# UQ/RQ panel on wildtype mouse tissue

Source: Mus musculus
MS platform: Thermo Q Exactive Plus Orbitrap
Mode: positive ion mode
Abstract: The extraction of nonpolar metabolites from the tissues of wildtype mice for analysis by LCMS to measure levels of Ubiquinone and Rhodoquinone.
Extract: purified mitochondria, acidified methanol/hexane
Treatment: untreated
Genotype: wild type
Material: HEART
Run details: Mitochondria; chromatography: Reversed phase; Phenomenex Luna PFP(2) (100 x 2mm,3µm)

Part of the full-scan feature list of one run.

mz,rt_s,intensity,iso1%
616.465,337,3.8e4,-
847.671,337,3.3e4,-
702.536,337,2.7e4,-
673.523,337,2.4e4,-
902.694,337,2.0e4,-
775.447,337,1.6e4,-
842.717,338,7.1e4,62
723.509,338,3.2e4,-
690.682,338,2.0e4,-
744.574,338,1.6e4,-
732.555,339,3.1e4,-
816.717,339,2.8e4,-
746.561,339,2.0e4,-
612.507,339,1.8e4,-
865.652,339,1.7e4,-
770.620,339,1.7e4,-
672.528,339,4.7e4,-
889.646,339,3.4e4,-
863.616,339,2.8e4,-
696.654,339,2.6e4,-
984.276,339,2.5e4,-
764.689,339,2.2e4,70
786.606,339,2.1e4,-
611.356,339,2.1e4,-
818.475,339,2.1e4,-
861.497,339,1.6e4,-
860.736,340,2.3e4,-
864.793,340,2.3e4,-
850.769,340,1.9e4,83
651.554,340,1.9e4,-
881.760,340,1.9e4,-
755.692,340,1.8e4,58
643.526,340,1.7e4,-
615.482,340,1.7e4,-
808.740,340,1.6e4,-
981.280,340,7.5e4,96
866.790,340,7.1e4,-
808.596,340,6.3e4,67
642.513,340,4.0e4,-
834.733,340,2.6e4,65
687.385,340,2.5e4,-
638.647,340,2.4e4,-
864.633,340,1.9e4,-
731.421,340,1.6e4,-
918.824,341,6.6e4,-
652.664,341,5.0e4,48
924.783,341,4.7e4,-
913.732,341,3.9e4,-
760.578,341,3.6e4,-
669.424,341,3.5e4,-
887.716,341,2.8e4,-
883.768,341,2.5e4,-
791.553,341,2.4e4,-
840.759,341,1.9e4,-
738.681,341,1.6e4,-
664.656,342,3.4e4,50
611.610,342,2.7e4,-
939.742,342,2.6e4,-
804.602,342,2.0e4,-
907.780,342,2.0e4,-
750.734,342,1.7e4,-
666.644,342,1.7e4,-
919.719,342,7.0e4,-
857.770,342,3.6e4,-
601.516,342,3.2e4,-
932.780,342,3.2e4,-
909.680,342,2.6e4,-
762.563,342,2.2e4,-
687.403,342,2.2e4,-
942.825,342,2.0e4,-
940.788,342,2.0e4,-
938.735,342,1.9e4,-
899.742,343,6.1e4,-
644.489,343,4.6e4,-
792.591,343,3.8e4,80
846.749,343,2.8e4,-
809.600,343,2.3e4,-
855.749,343,1.7e4,-
933.796,343,1.6e4,-
845.731,344,5.2e4,-
867.693,344,4.8e4,-
935.707,344,2.3e4,-
928.745,344,2.1e4,-
881.771,344,2.0e4,-
758.572,344,1.7e4,70
916.817,344,6.7e4,57
911.710,344,3.7e4,-
732.545,344,2.7e4,61
833.592,344,2.0e4,-
863.787,344,1.8e4,-
912.740,345,3.0e4,-
719.558,345,1.6e4,-
776.579,345,2.4e4,-
879.600,345,1.9e4,-
891.799,346,7.5e4,-
697.650,346,4.7e4,48
675.665,346,3.5e4,58
886.718,346,2.9e4,-
746.561,346,2.1e4,55
720.729,347,2.5e4,44
876.822,347,1.8e4,-
690.533,347,1.7e4,-
998.815,347,6.4e4,-
882.767,347,2.2e4,-
908.793,347,1.7e4,-
775.581,347,1.6e4,-
907.763,348,2.1e4,-
699.549,348,2.1e4,-
882.762,348,2.0e4,-
820.772,348,1.8e4,-
856.743,349,3.7e4,76
635.464,349,3.3e4,-
838.751,349,2.4e4,72
867.721,349,1.9e4,-
621.631,349,3.8e4,47
700.551,349,2.7e4,-
838.764,349,2.5e4,-
959.739,349,1.9e4,-
762.725,349,1.9e4,59
900.718,350,5.0e4,-
817.455,350,4.9e4,40
929.787,350,4.2e4,81
810.552,350,3.3e4,50
933.735,350,3.1e4,-
930.772,350,3.0e4,-
853.746,350,2.5e4,67
836.590,350,2.2e4,-
879.761,350,2.1e4,-
955.798,350,2.1e4,-
796.529,350,3.7e4,-
976.825,350,2.3e4,-
844.736,350,1.9e4,-
836.583,350,1.9e4,-
792.754,350,1.7e4,-
915.676,351,7.4e4,-
922.285,351,2.0e4,88
880.772,352,2.3e4,-
977.754,352,5.9e4,-
955.774,352,2.2e4,-
636.672,352,1.8e4,-
647.493,352,1.6e4,-
983.674,353,4.1e4,77
950.822,353,3.0e4,-
906.803,353,1.9e4,-
854.569,353,1.8e4,-
928.747,353,4.3e4,-
689.522,353,2.0e4,-
917.823,353,1.9e4,-
619.426,353,1.8e4,-
788.273,353,1.7e4,68
687.403,353,1.6e4,-
993.726,354,5.8e4,60
978.754,354,5.1e4,-
644.497,354,5.0e4,-
889.659,354,4.5e4,-
885.708,354,3.9e4,-
748.546,354,2.8e4,-
835.568,354,2.7e4,-
938.751,354,2.5e4,-
879.609,354,2.1e4,-
744.579,354,2.1e4,-
878.285,355,6.2e4,84
891.814,355,5.8e4,-
751.528,355,1.8e4,-
916.806,356,7.1e4,-
665.584,356,3.3e4,60
710.511,356,2.5e4,-
858.656,356,1.9e4,-
693.468,356,1.8e4,-
727.457,356,1.7e4,-
722.505,357,7.6e4,-
873.767,357,6.3e4,49
911.709,357,4.6e4,-
912.725,357,3.2e4,-
999.825,357,2.4e4,-
886.705,357,2.4e4,-
617.505,357,2.1e4,-
705.512,357,2.0e4,-
854.585,357,2.0e4,50
832.628,357,1.8e4,-
699.405,357,1.7e4,-
726.459,357,1.6e4,-
788.622,357,2.6e4,-
678.672,357,2.5e4,49
689.532,357,2.0e4,-
744.578,357,1.6e4,-
959.679,358,4.7e4,82
937.715,358,2.0e4,-
904.719,358,2.2e4,-
865.653,359,6.9e4,68
823.680,359,4.5e4,60
839.644,359,3.4e4,-
614.481,359,3.4e4,-
792.720,360,4.1e4,47
794.620,360,2.3e4,-
848.789,360,1.9e4,-
702.537,360,2.6e4,-
702.414,360,2.5e4,-
840.669,360,2.2e4,-
813.623,360,2.1e4,-
893.683,361,5.8e4,-
933.672,361,3.7e4,50
867.676,361,3.5e4,-
946.766,361,3.4e4,78
907.643,361,3.2e4,-
797.666,361,3.0e4,68
814.642,361,2.3e4,68
771.633,361,2.2e4,-
841.674,361,1.9e4,-
626.396,361,1.8e4,-
779.151,361,3.6e4,-
611.611,361,2.5e4,-
781.155,361,2.3e4,-
767.529,361,2.2e4,-
787.620,361,2.1e4,-
766.695,361,1.9e4,-
912.744,361,1.9e4,-
793.590,362,2.4e4,-
702.523,363,2.6e4,-
631.537,363,2.1e4,-
879.599,363,1.9e4,-
601.474,363,1.8e4,-
687.550,363,1.7e4,-
791.563,363,1.7e4,-
894.699,363,1.6e4,-
780.158,363,2.8e4,-
846.765,363,2.5e4,-
940.763,363,2.2e4,-
941.718,363,1.9e4,-
810.543,364,2.6e4,-
836.748,364,2.2e4,58
642.509,365,3.3e4,-
792.594,365,3.2e4,-
890.794,365,2.4e4,-
661.504,365,2.3e4,43
610.619,365,5.7e4,-
913.729,365,2.6e4,-
956.747,365,2.1e4,-
882.772,365,2.0e4,-
666.466,365,1.9e4,-
808.661,366,5.1e4,55
975.815,366,4.5e4,-
934.800,366,3.1e4,-
908.789,366,2.8e4,91
939.739,366,2.5e4,-
605.414,366,2.0e4,-
978.755,366,1.9e4,-
915.722,366,1.9e4,-
920.834,366,2.6e4,-
835.579,366,2.2e4,73
941.737,366,1.9e4,-
656.528,366,1.7e4,-
874.801,366,1.6e4,-
952.825,367,1.8e4,-
892.821,368,4.8e4,-
918.830,368,2.8e4,-
890.778,368,2.1e4,-
987.687,369,2.0e4,-
720.734,369,1.7e4,-
910.781,369,1.7e4,-
710.502,369,1.7e4,-
893.808,369,3.1e4,-
793.601,370,2.3e4,-
959.676,370,1.7e4,-
884.783,371,2.7e4,-
858.781,371,2.5e4,-
939.766,371,1.6e4,-
869.722,371,2.2e4,-
920.849,371,1.6e4,-
818.474,372,1.7e4,-
854.567,372,1.7e4,-
915.734,372,1.7e4,-
700.560,373,2.0e4,-
885.664,373,6.1e4,68
911.741,373,1.7e4,-
771.639,374,5.0e4,66
679.479,374,2.8e4,-
947.730,374,2.0e4,-
935.737,374,1.8e4,-
744.574,374,1.8e4,-
728.594,374,2.1e4,-
623.390,374,1.8e4,37
909.738,376,2.1e4,-
751.527,376,1.8e4,-
601.468,376,1.9e4,-
619.429,376,1.6e4,-
995.744,377,7.3e4,62
979.770,377,7.2e4,80
956.766,377,2.8e4,-
605.415,377,2.2e4,-
611.590,377,3.8e4,-
689.527,377,1.9e4,-
744.589,377,1.9e4,-
684.564,377,1.8e4,-
951.828,378,4.7e4,41
985.693,378,4.0e4,73
894.687,378,2.6e4,-
910.782,379,1.6e4,-
742.622,379,5.7e4,54
946.715,379,5.3e4,33
966.722,379,2.1e4,-
959.678,379,2.0e4,-
832.629,379,1.8e4,-
631.548,379,1.7e4,-
647.422,379,1.6e4,-
774.588,380,2.2e4,-
913.736,380,2.1e4,-
876.652,380,2.1e4,-
907.657,380,1.8e4,-
988.705,380,1.8e4,-
749.540,380,1.6e4,-
646.616,380,1.6e4,-
737.552,380,4.7e4,-
792.583,380,2.9e4,-
750.523,380,2.5e4,-
665.599,380,2.5e4,-
746.562,380,2.4e4,-
692.616,380,2.4e4,-
721.496,380,1.7e4,-
626.576,381,6.7e4,42
636.595,381,4.3e4,-
753.514,381,3.1e4,-
702.535,381,2.8e4,-
771.627,381,2.0e4,-
673.533,381,1.9e4,-
791.559,381,1.9e4,-
700.554,381,1.9e4,-
879.603,381,1.6e4,-
686.542,382,2.9e4,-
687.384,382,2.2e4,-
961.694,383,6.1e4,70
762.779,383,2.2e4,-
819.598,383,2.1e4,-
717.709,383,1.9e4,56
734.744,384,4.5e4,64
601.517,384,3.2e4,-
625.400,384,4.4e4,-
936.680,384,3.7e4,-
713.445,384,3.3e4,32
881.778,384,2.3e4,-
739.702,384,1.9e4,44
733.545,384,1.8e4,-
705.510,384,1.6e4,-
849.777,385,2.8e4,-
876.807,385,2.1e4,-
902.818,385,1.6e4,-
880.765,386,2.7e4,-
642.602,387,5.4e4,-
667.609,387,4.1e4,-
909.672,387,3.6e4,-
937.682,387,3.0e4,-
757.467,387,2.3e4,-
871.725,387,2.2e4,-
883.653,387,2.1e4,-
863.613,387,2.0e4,-
885.683,387,1.8e4,-
854.729,387,1.7e4,-
935.684,388,5.8e4,-
870.697,388,3.2e4,-
835.569,388,2.6e4,-
693.469,388,1.9e4,-
662.609,388,1.7e4,-
680.611,388,1.7e4,-
707.486,388,1.6e4,-
799.680,389,3.5e4,52
794.738,389,4.5e4,60
815.656,389,3.8e4,65
669.420,389,3.8e4,-
713.444,389,3.1e4,-
687.387,389,2.5e4,-
661.508,389,2.5e4,-
702.521,389,2.4e4,-
910.675,389,2.1e4,-
907.643,389,2.0e4,-
775.576,389,2.0e4,-
854.567,389,1.9e4,-
775.443,389,1.8e4,-
699.407,389,1.7e4,-
738.538,389,1.7e4,-
918.692,389,1.7e4,-
861.496,389,1.6e4,-
658.510,390,3.4e4,-
723.510,390,3.2e4,-
836.579,390,2.2e4,-
636.588,390,5.0e4,55
760.581,390,2.8e4,-
686.614,390,2.7e4,65
601.461,390,2.0e4,-
858.665,390,1.9e4,-
673.523,390,1.8e4,-
677.475,390,1.7e4,-
705.502,390,1.6e4,-
797.525,390,1.6e4,-
624.599,391,3.6e4,50
941.760,391,2.1e4,-
791.552,391,2.0e4,-
694.633,392,6.7e4,49
611.580,392,6.5e4,-
655.610,392,4.9e4,28
602.592,392,2.4e4,-
